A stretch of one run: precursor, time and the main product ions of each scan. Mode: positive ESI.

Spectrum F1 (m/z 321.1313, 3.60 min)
(104.9954 14)
(131.0880 5)
(137.1331 9)
(145.0723 12)
(166.0963 9)
(172.1124 11)
(186.0885 11)
(193.1619 9)
(207.1025 12)
(245.0440 9)
(253.0885 7)
(259.0947 6)
(261.1017 11)
(264.1620 9)
(266.1623 11)
(272.0902 7)
(285.0509 8)
(303.2141 9)
(304.0828 8)
(314.0911 10)
(319.0919 5)
(319.1784 11)
(321.1326 100)

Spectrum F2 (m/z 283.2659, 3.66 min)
(99.0451 52)
(99.0845 44)
(100.0089 35)
(111.0715 41)
(114.0914 34)
(125.0958 53)
(129.0947 49)
(137.1288 49)
(149.0612 41)
(171.1395 43)
(177.1219 33)
(177.1639 35)
(178.9808 39)
(181.1586 37)
(183.1305 39)
(185.0786 38)
(185.1344 100)
(191.0782 43)
(191.1426 41)
(199.0282 33)
(199.1658 40)
(222.1322 59)
(236.0717 57)
(240.1094 43)
(242.1229 39)
(247.0890 54)
(247.2446 81)
(247.7183 52)
(248.1127 36)
(261.0659 45)
(264.2474 44)
(265.2354 70)
(265.2631 64)
(267.1570 59)
(275.0799 37)
(281.2642 46)

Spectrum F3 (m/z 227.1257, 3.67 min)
(96.0888 61)
(99.0807 31)
(105.0317 81)
(106.0350 68)
(107.0529 29)
(107.0714 26)
(107.0886 31)
(109.0680 26)
(109.1010 34)
(110.0967 26)
(121.0313 29)
(127.0788 38)
(127.1157 32)
(135.0963 11)
(146.1083 8)
(149.0523 44)
(157.9734 37)
(163.1052 54)
(167.0231 24)
(167.1088 31)
(173.1222 27)
(177.0178 24)
(178.9741 31)
(181.0380 41)
(181.1129 51)
(184.9265 12)
(185.0947 35)
(200.7868 39)
(200.9809 19)
(209.1192 60)
(209.1576 91)
(210.1517 59)
(211.0955 100)

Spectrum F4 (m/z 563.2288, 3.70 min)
(173.1267 5)
(221.1133 4)
(223.1485 5)
(233.0478 5)
(239.1464 4)
(241.1761 5)
(247.0898 10)
(248.1327 4)
(249.1097 29)
(249.1475 22)
(251.1288 5)
(257.0379 4)
(274.0892 5)
(289.0995 9)
(293.0949 7)
(301.1300 5)
(305.1462 5)
(321.1704 4)
(337.0372 6)
(337.1054 100)
(337.1490 9)
(338.0319 13)
(338.1071 21)
(340.0857 5)
(340.1219 6)
(353.0879 8)
(353.1800 5)
(365.1398 18)
(367.1270 8)
(367.2166 11)
(387.1202 5)
(433.0985 5)
(442.0919 6)
(448.1610 5)
(494.2431 4)
(499.1008 5)

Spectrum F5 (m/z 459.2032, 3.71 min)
(89.0600 16)
(97.0673 12)
(101.0469 14)
(121.0707 12)
(133.0883 10)
(146.0631 11)
(155.0672 11)
(165.0927 11)
(177.1138 27)
(193.1232 13)
(199.8085 10)
(200.1039 11)
(221.1408 11)
(224.1442 13)
(231.1234 11)
(233.0784 100)
(234.0840 27)
(237.0626 11)
(247.0660 12)
(247.0957 18)
(249.1092 57)
(249.1493 23)
(253.0782 15)
(255.0797 13)
(278.0677 10)
(290.1208 10)
(291.0944 15)
(309.1721 12)
(317.1060 10)
(325.0497 11)
(331.1785 12)
(352.1266 16)
(368.1142 12)
(421.1488 10)
(421.2740 11)
(457.1975 11)

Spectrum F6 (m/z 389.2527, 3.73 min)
(122.0754 6)
(148.0518 9)
(167.0766 5)
(178.0576 6)
(181.0472 5)
(181.1283 5)
(185.0543 9)
(191.0484 8)
(195.0712 8)
(196.0614 8)
(207.0525 6)
(215.0697 8)
(217.0748 10)
(217.0958 9)
(219.0993 12)
(221.0856 7)
(221.1096 9)
(233.0772 13)
(234.0899 9)
(235.0923 11)
(238.0552 6)
(248.0737 11)
(263.1705 8)
(271.1924 7)
(277.0889 10)
(283.1801 6)
(292.0619 7)
(305.0864 7)
(319.0869 14)
(319.1032 12)
(369.1167 12)
(369.1413 21)
(370.1308 6)
(374.1970 10)
(387.2455 9)
(389.2484 100)

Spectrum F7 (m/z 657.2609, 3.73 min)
(133.0697 4)
(181.0494 100)
(182.0543 12)
(185.0929 3)
(199.0623 8)
(209.1194 4)
(265.1534 4)
(301.0972 4)
(321.1368 5)
(325.0905 3)
(337.1004 6)
(339.1538 3)
(342.9926 3)
(343.1043 22)
(344.0967 6)
(365.2282 3)
(433.0801 3)
(489.2570 3)

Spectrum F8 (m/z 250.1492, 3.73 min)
(109.0884 18)
(137.0559 17)
(149.0954 6)
(161.0931 20)
(169.1266 19)
(171.0659 15)
(173.0933 14)
(189.0965 15)
(191.0669 18)
(197.0893 12)
(206.1760 7)
(214.1670 17)
(219.0577 10)
(229.0725 3)
(232.1347 19)
(233.1549 14)
(247.0017 7)
(247.0891 12)
(250.1503 100)

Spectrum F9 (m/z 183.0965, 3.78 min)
(91.0477 22)
(95.0804 62)
(97.0597 47)
(97.9632 13)
(105.0379 48)
(123.0424 40)
(141.1294 49)
(147.1242 48)
(159.9700 100)
(160.9717 32)
(161.1000 55)
(165.0752 29)
(165.1251 38)
(167.0784 28)
(177.9612 67)

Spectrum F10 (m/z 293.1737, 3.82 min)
(85.0670 8)
(107.0615 6)
(121.0975 7)
(125.0569 10)
(133.1034 8)
(137.1004 10)
(159.1120 9)
(175.0699 4)
(179.0801 9)
(183.1098 7)
(191.1384 14)
(193.1424 8)
(207.1416 6)
(217.1665 8)
(228.0591 9)
(233.0795 8)
(239.0819 6)
(246.1992 11)
(249.0277 6)
(251.0710 4)
(255.1917 3)
(256.1655 7)
(257.1941 9)
(259.0448 12)
(265.0931 6)
(267.0410 8)
(275.2009 8)
(276.1673 6)
(277.1069 6)
(277.1848 8)
(285.0746 7)
(293.1701 100)

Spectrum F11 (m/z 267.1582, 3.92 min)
(96.0855 5)
(101.0607 10)
(125.0971 6)
(159.1693 5)
(160.0348 5)
(163.1333 5)
(165.1085 8)
(177.1242 5)
(183.2038 2)
(186.9829 5)
(190.1395 5)
(191.1771 5)
(193.1158 4)
(209.1216 7)
(225.0817 4)
(227.0448 5)
(229.0984 6)
(230.1239 5)
(233.1696 5)
(239.0194 4)
(249.1441 4)
(249.1843 15)
(249.2236 3)
(251.1248 2)
(263.0682 6)
(265.2651 4)
(267.1556 100)

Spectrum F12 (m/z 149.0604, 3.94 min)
(105.0367 12)
(149.0599 100)

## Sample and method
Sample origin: Homo sapiens
Instrument: maXis
This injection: method: reverse phase C18, positive ESI, maXis II; treatment: decomposition of donor body outdoors; material: skin swab; extract: 80% methanol; clinical group: deceased
Project: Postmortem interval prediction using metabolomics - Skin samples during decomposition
